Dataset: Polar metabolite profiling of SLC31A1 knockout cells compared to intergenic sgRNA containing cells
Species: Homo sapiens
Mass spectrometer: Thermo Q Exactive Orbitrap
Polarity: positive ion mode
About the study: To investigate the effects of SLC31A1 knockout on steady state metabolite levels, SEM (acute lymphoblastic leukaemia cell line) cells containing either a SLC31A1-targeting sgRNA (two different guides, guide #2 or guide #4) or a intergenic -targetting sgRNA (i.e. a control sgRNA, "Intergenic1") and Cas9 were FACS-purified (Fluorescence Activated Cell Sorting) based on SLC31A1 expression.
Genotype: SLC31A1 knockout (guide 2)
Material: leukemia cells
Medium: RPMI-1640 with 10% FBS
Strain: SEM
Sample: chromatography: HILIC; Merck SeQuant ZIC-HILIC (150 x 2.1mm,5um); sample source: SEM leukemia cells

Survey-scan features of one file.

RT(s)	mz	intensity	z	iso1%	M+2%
277	111.055	1.4e6	1	6	-
282	477.950	1.2e6	-	-	-
283	143.081	2.7e6	-	-	-
283	89.997	1.3e6	-	-	-
287	114.066	1.5e6	-	-	-
292	88.076	2.5e6	1	5	-
294	220.118	7.1e6	1	10	-
297	89.997	1.4e6	-	-	-
298	414.034	1.3e6	-	-	-
300	378.968	4.4e6	-	-	-
302	166.086	1.2e7	1	10	1
302	172.106	2.5e6	-	-	-
302	126.101	2.2e6	1	3	101
303	120.081	1.0e7	-	-	-
303	175.110	2.5e6	-	-	-
304	176.113	3.4e7	-	-	-
304	129.105	3.1e7	-	-	-
305	417.003	2.9e6	-	-	-
305	126.101	2.1e6	1	3	106
307	413.983	2.1e6	-	-	-
311	414.005	2.3e8	1	17	8
311	809.976	3.2e7	1	35	23
311	89.997	1.6e6	-	-	-
312	158.117	1.9e7	-	-	-
312	140.107	3.9e6	1	9	-
312	111.080	1.6e6	-	-	-
313	413.976	1.7e6	-	-	-
315	173.092	4.1e6	-	-	-
322	176.113	6.2e6	-	-	-
322	353.116	4.4e6	1	17	4
322	142.050	1.6e6	-	-	-
322	144.982	1.2e6	-	-	-
323	120.081	1.6e6	-	-	-
325	141.066	2.0e6	1	6	-
325	243.050	1.5e6	1	15	-
326	158.117	2.4e7	-	-	-
326	202.071	7.8e6	1	8	-
326	171.113	6.1e6	-	-	-
326	129.066	4.7e6	-	-	-
326	118.086	3.9e6	-	-	-
326	124.087	1.8e6	-	-	-
326	294.154	1.2e6	1	12	-
327	173.092	5.1e7	1	8	-
327	86.096	6.6e6	-	-	-
327	155.081	3.2e6	1	7	-
327	144.982	1.5e6	-	-	-
328	111.055	9.1e6	1	5	-
329	83.060	2.2e6	-	-	-
330	118.086	4.5e6	-	-	-
330	138.116	1.2e6	-	-	-
332	86.096	1.3e7	-	-	-
333	158.117	2.9e7	1	9	-
335	132.102	4.6e7	1	0	1
335	118.086	4.5e6	-	-	-
336	139.119	4.3e7	1	0	-
336	86.096	1.6e7	1	5	-
336	159.076	4.7e6	1	6	-
336	133.105	3.2e6	1	3	-
336	138.116	1.8e6	-	-	-
337	92.110	1.3e7	-	-	-
337	197.044	1.2e7	1	9	1
338	346.149	8.0e6	1	15	2
338	353.166	6.0e6	1	12	2
342	86.096	1.3e7	-	-	-
342	83.060	2.1e6	-	-	-
344	215.055	5.9e7	1	10	1
344	192.087	1.8e7	1	8	1
344	232.081	3.6e6	1	10	2
344	155.034	1.5e6	1	7	-
348	204.123	1.1e7	1	10	1
348	171.113	7.3e6	-	-	-
348	118.086	5.3e6	-	-	-
349	186.076	1.8e6	1	9	-
351	217.118	2.4e6	1	10	-
353	124.087	1.7e6	-	-	-
355	162.076	1.4e6	-	-	-
356	203.055	2.2e6	1	8	-
357	133.105	2.7e6	1	4	-
358	119.090	2.3e6	-	-	-
360	132.102	5.1e7	1	7	-
360	86.096	2.3e7	1	5	-
360	92.110	1.8e7	1	0	-
360	83.060	2.0e6	-	-	-
361	139.119	4.7e7	1	0	-
361	138.116	1.5e6	-	-	-
363	86.096	2.2e7	1	6	-
364	118.086	7.8e7	1	6	-
366	171.113	6.8e6	-	-	-
368	156.072	2.2e6	-	-	-
370	150.058	1.7e6	-	-	-
372	171.113	7.4e6	-	-	-
372	138.049	6.4e6	-	-	-
372	418.961	4.0e6	1	16	-
372	814.932	2.4e6	1	38	26
373	156.072	2.1e7	-	-	-
373	159.076	2.1e6	-	-	-
378	166.107	1.3e6	1	8	-
379	188.071	8.3e6	1	13	-
379	104.053	1.6e6	-	-	-
380	138.049	2.0e7	-	-	-
